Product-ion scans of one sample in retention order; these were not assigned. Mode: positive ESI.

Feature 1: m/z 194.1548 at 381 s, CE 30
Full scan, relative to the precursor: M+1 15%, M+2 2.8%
#Product m/z, norm. int.
194.155, 100
135.045, 4
98.060, 1

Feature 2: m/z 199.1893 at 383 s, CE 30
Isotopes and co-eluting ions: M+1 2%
#Product m/z, norm. int.
199.189, 100
74.097, 1

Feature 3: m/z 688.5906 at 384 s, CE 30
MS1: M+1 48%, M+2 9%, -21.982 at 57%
#Product m/z, norm. int.
496.083, 100
382.778, 99
273.814, 94
71.812, 88
70.412, 81
88.697, 80

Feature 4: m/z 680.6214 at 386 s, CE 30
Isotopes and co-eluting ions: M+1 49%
#Product m/z, norm. int.
88.112, 100
71.086, 12

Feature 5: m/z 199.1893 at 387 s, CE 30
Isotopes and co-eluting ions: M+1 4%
#Product m/z, norm. int.
199.189, 100
74.096, 1
83.086, 1

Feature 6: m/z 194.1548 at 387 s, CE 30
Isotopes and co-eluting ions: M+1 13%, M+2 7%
#Product m/z, norm. int.
194.155, 100
135.044, 4
98.061, 1

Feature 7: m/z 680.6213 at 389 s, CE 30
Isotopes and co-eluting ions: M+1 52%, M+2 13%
#Product m/z, norm. int.
88.112, 100
71.086, 12

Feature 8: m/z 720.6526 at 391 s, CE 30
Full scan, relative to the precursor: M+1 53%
#Product m/z, norm. int.
102.128, 100
85.101, 19
579.535, 3

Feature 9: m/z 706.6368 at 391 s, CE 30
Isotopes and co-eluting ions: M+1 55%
#Product m/z, norm. int.
88.112, 100
71.086, 11

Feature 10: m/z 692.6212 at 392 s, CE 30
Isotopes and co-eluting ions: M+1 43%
#Product m/z, norm. int.
74.097, 100

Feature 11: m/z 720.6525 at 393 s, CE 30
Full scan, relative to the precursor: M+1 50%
#Product m/z, norm. int.
102.128, 100
85.102, 16

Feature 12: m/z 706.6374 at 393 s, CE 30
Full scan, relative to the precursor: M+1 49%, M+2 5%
#Product m/z, norm. int.
88.112, 100
71.086, 11

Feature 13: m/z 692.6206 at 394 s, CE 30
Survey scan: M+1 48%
#Product m/z, norm. int.
74.097, 100

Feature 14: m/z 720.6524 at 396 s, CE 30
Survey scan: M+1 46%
#Product m/z, norm. int.
102.128, 100
85.101, 17

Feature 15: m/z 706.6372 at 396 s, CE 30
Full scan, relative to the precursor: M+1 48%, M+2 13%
#Product m/z, norm. int.
88.112, 100
71.086, 11

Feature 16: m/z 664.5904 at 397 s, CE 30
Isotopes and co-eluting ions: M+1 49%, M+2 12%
#Product m/z, norm. int.
178.004, 100
599.602, 80
355.342, 77
116.046, 72

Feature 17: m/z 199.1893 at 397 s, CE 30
#Product m/z, norm. int.
199.189, 100
74.097, 1
100.076, 1

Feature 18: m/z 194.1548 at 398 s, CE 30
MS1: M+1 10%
#Product m/z, norm. int.
194.155, 100
135.044, 3
98.060, 1

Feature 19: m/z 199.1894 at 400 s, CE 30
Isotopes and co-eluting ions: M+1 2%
#Product m/z, norm. int.
199.189, 100
74.097, 1

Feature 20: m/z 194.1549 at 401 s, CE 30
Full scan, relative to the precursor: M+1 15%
#Product m/z, norm. int.
194.155, 100
135.045, 3
98.060, 1

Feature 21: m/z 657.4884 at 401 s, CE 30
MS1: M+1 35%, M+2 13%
#Product m/z, norm. int.
142.657, 100
530.689, 98
657.498, 95
101.717, 94
97.636, 91

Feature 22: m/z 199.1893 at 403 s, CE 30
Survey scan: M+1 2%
#Product m/z, norm. int.
199.189, 100
74.097, 1

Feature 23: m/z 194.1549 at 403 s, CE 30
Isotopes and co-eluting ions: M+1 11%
#Product m/z, norm. int.
194.155, 100
135.045, 4
98.060, 1

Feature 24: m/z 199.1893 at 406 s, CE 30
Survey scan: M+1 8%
#Product m/z, norm. int.
199.189, 100
74.097, 1
83.086, 1

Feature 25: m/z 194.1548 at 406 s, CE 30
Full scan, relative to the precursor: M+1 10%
#Product m/z, norm. int.
194.155, 100
135.044, 4
98.060, 1

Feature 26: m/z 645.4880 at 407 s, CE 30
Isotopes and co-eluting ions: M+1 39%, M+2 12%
#Product m/z, norm. int.
200.945, 100
645.484, 85
75.065, 42
270.019, 41
105.991, 41

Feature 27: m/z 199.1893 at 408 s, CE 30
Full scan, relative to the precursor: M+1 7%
#Product m/z, norm. int.
199.189, 100
74.097, 1
83.086, 1

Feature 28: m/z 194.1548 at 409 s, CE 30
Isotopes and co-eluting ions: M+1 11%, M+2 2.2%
#Product m/z, norm. int.
194.155, 100
135.044, 4
98.060, 1

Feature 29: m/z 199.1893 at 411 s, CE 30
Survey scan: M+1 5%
#Product m/z, norm. int.
199.189, 100
74.097, 1
83.086, 1

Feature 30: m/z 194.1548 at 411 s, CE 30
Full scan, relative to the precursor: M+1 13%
#Product m/z, norm. int.
194.155, 100
135.045, 4
98.060, 1
84.045, 1

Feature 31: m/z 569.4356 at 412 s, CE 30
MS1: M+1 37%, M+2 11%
#Product m/z, norm. int.
569.431, 100
499.954, 14
374.071, 12
151.754, 12

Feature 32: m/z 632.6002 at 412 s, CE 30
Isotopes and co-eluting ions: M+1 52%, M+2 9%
#Product m/z, norm. int.
102.128, 100
85.101, 14

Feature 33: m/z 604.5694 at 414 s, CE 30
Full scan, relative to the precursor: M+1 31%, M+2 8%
#Product m/z, norm. int.
74.097, 100

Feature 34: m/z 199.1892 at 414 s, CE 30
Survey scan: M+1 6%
#Product m/z, norm. int.
199.189, 100
74.097, 1
83.086, 1
111.117, 1

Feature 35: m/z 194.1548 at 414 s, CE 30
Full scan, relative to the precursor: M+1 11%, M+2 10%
#Product m/z, norm. int.
194.155, 100
135.045, 4
98.060, 1

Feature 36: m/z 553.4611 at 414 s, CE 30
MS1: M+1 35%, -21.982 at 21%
#Product m/z, norm. int.
553.461, 100
196.533, 1

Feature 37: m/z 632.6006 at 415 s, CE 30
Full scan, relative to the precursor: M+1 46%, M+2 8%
#Product m/z, norm. int.
102.128, 100
85.101, 12

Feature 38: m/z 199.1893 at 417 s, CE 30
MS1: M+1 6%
#Product m/z, norm. int.
199.189, 100
74.097, 1

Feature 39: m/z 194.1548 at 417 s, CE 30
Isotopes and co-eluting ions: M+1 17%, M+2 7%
#Product m/z, norm. int.
194.155, 100
135.045, 3
98.060, 1

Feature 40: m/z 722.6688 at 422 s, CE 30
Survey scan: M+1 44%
#Product m/z, norm. int.
102.128, 100
85.101, 19

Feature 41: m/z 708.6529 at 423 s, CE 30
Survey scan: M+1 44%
#Product m/z, norm. int.
88.112, 100
71.086, 11

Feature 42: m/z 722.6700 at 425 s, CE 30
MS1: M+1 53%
#Product m/z, norm. int.
102.128, 100
85.102, 15

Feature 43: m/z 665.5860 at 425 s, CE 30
#Product m/z, norm. int.
202.530, 100
224.055, 96
425.563, 93
94.140, 93
85.822, 74

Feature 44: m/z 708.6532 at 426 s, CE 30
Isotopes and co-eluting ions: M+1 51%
#Product m/z, norm. int.
88.112, 100
71.086, 10

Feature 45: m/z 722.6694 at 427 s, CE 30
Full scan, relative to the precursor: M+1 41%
#Product m/z, norm. int.
102.128, 100
85.101, 15

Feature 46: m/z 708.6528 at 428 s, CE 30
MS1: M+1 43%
#Product m/z, norm. int.
88.112, 100
71.086, 9

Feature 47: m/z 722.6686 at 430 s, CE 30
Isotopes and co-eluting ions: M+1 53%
#Product m/z, norm. int.
102.128, 100
85.101, 17

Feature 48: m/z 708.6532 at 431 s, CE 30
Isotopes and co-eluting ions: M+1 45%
#Product m/z, norm. int.
88.112, 100
71.086, 11

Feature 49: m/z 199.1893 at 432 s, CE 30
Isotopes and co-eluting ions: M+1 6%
#Product m/z, norm. int.
199.189, 100
74.097, 1

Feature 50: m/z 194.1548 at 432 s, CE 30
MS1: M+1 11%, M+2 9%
#Product m/z, norm. int.
194.155, 100
135.045, 4

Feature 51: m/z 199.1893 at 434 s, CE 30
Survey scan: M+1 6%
#Product m/z, norm. int.
199.189, 100
74.096, 1
83.086, 1

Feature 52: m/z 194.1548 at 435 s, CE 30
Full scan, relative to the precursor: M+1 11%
#Product m/z, norm. int.
194.155, 100
135.045, 3
98.060, 1

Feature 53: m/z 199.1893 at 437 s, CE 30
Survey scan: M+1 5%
#Product m/z, norm. int.
199.189, 100
74.097, 1
100.076, 1

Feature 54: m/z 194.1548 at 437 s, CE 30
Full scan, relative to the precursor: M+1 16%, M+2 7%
#Product m/z, norm. int.
194.155, 100
135.044, 3
98.060, 1
84.045, 1

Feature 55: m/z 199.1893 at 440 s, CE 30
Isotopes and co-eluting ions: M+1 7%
#Product m/z, norm. int.
199.189, 100
74.096, 1
100.076, 1

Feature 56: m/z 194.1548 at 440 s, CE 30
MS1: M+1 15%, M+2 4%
#Product m/z, norm. int.
194.155, 100
135.044, 3
98.060, 1

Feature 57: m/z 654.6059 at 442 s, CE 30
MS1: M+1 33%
#Product m/z, norm. int.
619.551, 100
304.192, 79
624.500, 65
338.937, 58

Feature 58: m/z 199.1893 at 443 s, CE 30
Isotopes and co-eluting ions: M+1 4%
#Product m/z, norm. int.
199.189, 100
74.097, 1
98.105, 1

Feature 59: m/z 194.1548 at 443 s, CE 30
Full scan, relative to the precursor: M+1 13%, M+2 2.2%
#Product m/z, norm. int.
194.155, 100
135.044, 4
98.060, 1

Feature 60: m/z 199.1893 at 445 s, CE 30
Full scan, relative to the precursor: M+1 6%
#Product m/z, norm. int.
199.189, 100
74.097, 1

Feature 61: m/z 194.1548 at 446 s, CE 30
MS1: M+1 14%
#Product m/z, norm. int.
194.155, 100
135.045, 4
98.060, 1

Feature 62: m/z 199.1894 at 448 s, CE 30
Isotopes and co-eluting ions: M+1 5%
#Product m/z, norm. int.
199.189, 100
74.097, 1
83.086, 1
111.117, 1

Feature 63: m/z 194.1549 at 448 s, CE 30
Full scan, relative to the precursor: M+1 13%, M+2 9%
#Product m/z, norm. int.
194.155, 100
135.045, 4
98.060, 1

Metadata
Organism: Homo sapiens
Acquired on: Thermo Q Exactive Plus Orbitrap
Sample: material: jejunum lumen supernatant; time: time point 8; method: CSH, positive mode; factor: Time point 8
Title: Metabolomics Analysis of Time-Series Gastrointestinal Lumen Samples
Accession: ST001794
